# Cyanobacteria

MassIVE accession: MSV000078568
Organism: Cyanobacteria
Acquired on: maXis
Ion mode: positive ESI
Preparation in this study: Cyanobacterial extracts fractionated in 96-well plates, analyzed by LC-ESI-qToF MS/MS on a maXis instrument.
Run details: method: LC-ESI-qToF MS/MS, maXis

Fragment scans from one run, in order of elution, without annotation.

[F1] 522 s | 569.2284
[226.9516,7]
[311.2590,43]
[312.2619,9]
[313.2734,56]
[314.2770,10]
[362.9307,5]
[430.9135,5]
[549.4852,30]
[550.4935,15]
[551.4943,11]
[552.5046,7]
[562.9865,5]
[567.5023,5]
[569.2306,100]

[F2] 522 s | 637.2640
[158.9613,12]
[477.2296,14]
[478.2276,9]
[491.2055,34]
[492.2129,22]
[501.2279,8]
[519.2366,15]
[521.2157,10]
[536.2391,30]
[537.2435,31]
[547.2321,8]
[564.2340,10]
[565.2836,8]
[637.2639,100]

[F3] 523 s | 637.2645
[430.9165,1]
[477.2286,4]
[478.2315,2]
[491.2090,11]
[492.2128,6]
[501.2243,2]
[502.2339,2]
[519.2397,3]
[520.2517,1]
[536.2427,15]
[537.2446,4]
[563.2294,4]
[564.2319,1]
[637.2666,100]

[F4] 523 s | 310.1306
[222.0767,7]
[228.1205,7]
[236.0883,10]
[243.1069,7]
[245.1158,12]
[250.1089,19]
[251.1185,100]
[252.1204,13]
[264.1036,11]
[269.0141,7]
[273.1151,32]
[274.1440,7]
[296.1129,7]
[310.1323,10]

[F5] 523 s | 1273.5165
[207.1359,6]
[216.9223,5]
[226.9796,5]
[247.1047,7]
[392.9717,5]
[431.7408,6]
[491.2004,5]
[536.2313,9]
[637.2635,100]
[637.3809,7]
[638.2692,59]
[638.3478,7]
[639.2688,10]
[752.5561,5]

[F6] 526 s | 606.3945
[158.9626,5]
[188.1040,5]
[215.1143,5]
[225.2615,6]
[226.9511,11]
[247.9782,5]
[296.1571,5]
[491.1735,5]
[575.3649,5]
[595.3967,5]
[603.4041,8]
[603.9101,6]
[604.4145,7]
[606.3921,100]

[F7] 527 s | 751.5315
[192.0333,1]
[226.9513,1]
[239.2320,1]
[311.2584,1]
[362.9294,1]
[455.7071,1]
[475.3306,1]
[495.2946,4]
[496.0110,1]
[496.2933,3]
[497.3073,7]
[498.3142,3]
[749.5106,1]
[751.5322,100]

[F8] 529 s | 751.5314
[145.0489,1]
[185.0422,1]
[226.9522,2]
[233.1804,1]
[311.2667,1]
[313.2728,1]
[475.3197,1]
[476.3297,1]
[495.2927,6]
[496.2984,2]
[497.3080,10]
[498.3169,5]
[749.5123,3]
[751.5325,100]

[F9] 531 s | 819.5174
[158.9687,15]
[226.9462,18]
[339.2880,14]
[495.2827,13]
[497.3030,30]
[539.2734,16]
[540.2801,15]
[591.4717,12]
[751.4371,14]
[751.5330,100]
[752.5450,28]
[753.5385,13]
[773.5089,13]
[817.5085,42]

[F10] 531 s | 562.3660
[119.0765,9]
[188.0985,10]
[226.9794,10]
[249.7334,8]
[290.0002,9]
[292.1599,10]
[292.9019,10]
[313.2686,8]
[549.4990,15]
[559.3782,9]
[559.4187,25]
[559.9020,9]
[560.4167,16]
[562.3669,100]

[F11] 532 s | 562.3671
[226.9543,9]
[311.2608,9]
[313.2748,20]
[430.9084,9]
[439.2457,7]
[466.5292,7]
[484.9341,8]
[537.0258,7]
[551.8726,9]
[559.4174,45]
[559.8848,9]
[560.3912,18]
[560.4224,21]
[562.3670,100]

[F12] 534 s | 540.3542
[144.0915,5]
[265.2663,4]
[333.2570,4]
[384.2533,4]
[417.2401,8]
[455.1378,4]
[473.9346,5]
[489.4986,4]
[494.7883,4]
[507.4998,4]
[510.4949,4]
[530.3666,5]
[538.3840,9]
[540.3539,100]

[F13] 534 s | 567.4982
[149.1281,10]
[184.8966,7]
[226.9593,7]
[239.2415,7]
[269.2914,7]
[311.2585,64]
[312.2609,10]
[313.2726,100]
[314.2765,24]
[315.2806,10]
[441.2961,6]
[549.4849,34]
[550.4921,21]
[551.4901,9]

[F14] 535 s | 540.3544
[189.0989,7]
[299.1721,6]
[322.2495,7]
[343.2096,6]
[362.9190,6]
[410.7816,7]
[417.7492,10]
[485.8375,6]
[510.0021,7]
[519.0115,8]
[529.8500,6]
[537.8672,10]
[538.3792,7]
[540.3555,100]

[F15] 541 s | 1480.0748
[158.9624,6]
[226.9491,5]
[311.2544,5]
[430.9216,5]
[496.3210,6]
[497.3208,5]
[549.4996,5]
[653.8381,5]
[750.0874,6]
[751.5316,100]
[752.5355,37]
[753.5364,17]
[971.2923,6]
[1377.9191,5]

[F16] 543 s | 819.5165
[226.9512,14]
[353.2672,16]
[495.2881,13]
[495.3246,10]
[496.3048,10]
[497.3081,22]
[498.3136,11]
[591.4974,20]
[593.5143,10]
[751.5319,100]
[752.5348,42]
[753.5385,20]
[817.5060,24]
[819.5151,15]

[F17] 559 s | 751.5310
[216.9249,1]
[239.2336,1]
[311.2605,1]
[313.2690,2]
[495.2928,4]
[496.2977,2]
[497.3062,8]
[498.3129,2]
[549.4856,1]
[735.4688,1]
[748.5458,1]
[749.4999,1]
[749.5396,1]
[751.5336,100]

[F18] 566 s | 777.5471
[226.9496,11]
[256.9623,3]
[288.9333,4]
[311.2580,4]
[313.2979,3]
[495.2961,5]
[497.3064,8]
[498.3134,4]
[521.3060,7]
[522.3136,3]
[522.6041,4]
[523.3212,6]
[524.6204,3]
[777.5480,100]

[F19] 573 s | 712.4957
[226.9524,5]
[273.1000,6]
[326.3606,5]
[444.8572,5]
[470.1078,5]
[518.4610,6]
[536.4666,30]
[537.4662,26]
[556.7413,5]
[578.4790,6]
[580.4768,4]
[637.8300,5]
[672.3864,4]
[712.4980,100]

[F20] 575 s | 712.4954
[158.9598,9]
[213.0989,5]
[226.9552,9]
[299.0274,6]
[457.2847,5]
[536.4659,27]
[537.4654,17]
[538.4723,7]
[578.5200,6]
[579.2288,5]
[676.3506,5]
[708.4952,6]
[710.5378,5]
[712.4980,100]

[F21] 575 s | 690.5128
[252.2722,33]
[270.2794,51]
[271.2972,8]
[478.4596,15]
[479.4628,14]
[496.4688,70]
[497.4779,15]
[498.4817,15]
[514.4805,100]
[515.4835,40]
[516.4924,12]
[646.4848,10]
[673.5114,10]
[690.5109,25]

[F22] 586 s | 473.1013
[158.9638,5]
[172.1170,22]
[173.1174,9]
[174.1141,4]
[252.9710,5]
[286.0375,11]
[345.1853,5]
[422.6863,4]
[450.2599,4]
[450.9697,7]
[470.7372,4]
[471.1055,100]
[471.3240,13]
[473.1017,73]

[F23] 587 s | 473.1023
[116.0557,7]
[117.0565,2]
[128.1439,6]
[172.1154,26]
[173.1209,2]
[174.1122,2]
[268.0215,2]
[286.0345,3]
[288.0282,5]
[465.9397,2]
[471.1053,100]
[471.2094,3]
[471.3340,3]
[473.1014,62]

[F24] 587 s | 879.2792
[128.1462,8]
[172.1163,36]
[173.1174,7]
[204.0848,9]
[219.2028,8]
[226.9543,7]
[420.0630,12]
[471.1053,100]
[472.1050,24]
[473.1013,77]
[474.1006,16]
[475.0958,15]
[495.5678,8]
[521.5810,8]

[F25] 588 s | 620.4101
[158.9635,3]
[253.2968,4]
[263.1148,3]
[312.3228,3]
[339.2862,3]
[347.2809,4]
[361.2572,3]
[397.2675,4]
[482.8803,3]
[557.4785,4]
[617.4395,5]
[617.9399,4]
[618.4266,11]
[620.4090,100]

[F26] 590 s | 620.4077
[226.9570,3]
[292.2346,2]
[314.2465,2]
[319.3157,2]
[519.3788,2]
[601.5170,2]
[604.6158,2]
[606.4550,5]
[609.9152,4]
[610.4178,2]
[617.4261,2]
[617.9338,8]
[618.4331,9]
[620.4109,100]

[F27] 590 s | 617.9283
[226.9524,60]
[263.1215,55]
[264.2753,55]
[345.8769,55]
[404.9731,55]
[447.9059,58]
[548.5206,55]
[588.2790,68]
[610.4242,58]
[614.8710,82]
[617.9279,100]

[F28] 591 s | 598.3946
[158.9662,5]
[237.1543,5]
[311.2512,5]
[313.2665,8]
[400.2648,5]
[419.2803,6]
[430.9138,5]
[494.6690,6]
[532.3960,5]
[554.7897,8]
[587.8974,5]
[595.9194,8]
[596.4224,8]
[598.3980,100]

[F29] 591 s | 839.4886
[226.9522,52]
[270.9870,13]
[313.2665,8]
[430.9183,11]
[431.8729,8]
[498.9048,8]
[583.2518,15]
[584.2563,15]
[618.5096,9]
[634.8758,10]
[702.8503,11]
[837.4800,14]
[837.6672,13]
[839.4894,100]

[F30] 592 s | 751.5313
[158.9612,10]
[219.2147,10]
[226.9476,12]
[227.9611,12]
[339.2829,10]
[469.2755,11]
[494.5760,14]
[495.2887,23]
[497.3058,17]
[498.3209,14]
[620.4179,9]
[748.4822,11]
[749.5091,16]
[751.5297,100]
